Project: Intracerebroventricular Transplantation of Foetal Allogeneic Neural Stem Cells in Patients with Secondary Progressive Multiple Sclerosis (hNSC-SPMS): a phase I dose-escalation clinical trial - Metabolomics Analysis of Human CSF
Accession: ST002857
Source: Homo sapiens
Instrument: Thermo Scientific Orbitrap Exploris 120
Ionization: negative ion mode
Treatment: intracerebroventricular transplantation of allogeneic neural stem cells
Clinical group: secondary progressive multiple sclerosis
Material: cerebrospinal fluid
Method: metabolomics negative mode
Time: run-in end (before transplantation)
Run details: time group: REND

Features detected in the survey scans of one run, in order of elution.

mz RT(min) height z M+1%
244.9631 0.83 3.9e5 - -
334.8962 0.83 3.7e5 - -
220.9446 0.83 3.7e5 - -
188.9393 0.83 3.3e5 - -
400.8678 0.83 3.2e5 - -
482.8711 0.83 3.2e5 - -
326.9089 0.83 2.2e5 - -
362.8910 0.83 2.0e5 - -
244.9058 0.83 1.8e5 - -
440.8604 0.83 1.7e5 - -
474.8838 0.83 1.5e5 - -
718.7609 0.83 1.5e5 - -
824.7251 0.83 1.1e5 - -
144.9755 0.83 1.1e5 - -
147.9589 0.83 1.0e5 - -
686.8125 0.83 1.0e5 - -
410.9039 0.83 1.0e5 - -
248.9136 0.83 9.9e4 - -
344.9323 0.83 9.8e4 - -
416.8418 0.83 9.0e4 - -
175.0248 0.83 8.5e4 - -
150.9625 0.83 8.2e4 - -
145.0619 0.83 8.0e4 - -
562.7984 0.83 7.9e4 - -
364.9067 0.83 7.5e4 - -
180.9521 0.83 7.4e4 - -
508.8475 0.83 7.1e4 - -
367.8820 0.83 6.5e4 - -
418.8577 0.83 6.3e4 - -
430.8785 0.83 6.1e4 - -
261.9846 0.83 5.9e4 - -
162.9601 0.83 1.1e6 - -
190.9550 0.83 1.0e6 - -
256.9268 0.83 4.4e5 - -
416.8992 0.83 4.1e5 - -
296.9193 0.83 3.6e5 - -
268.9244 0.83 2.8e5 - -
294.9036 0.83 2.2e5 - -
230.9475 0.83 1.4e5 - -
206.9499 0.83 1.3e5 - -
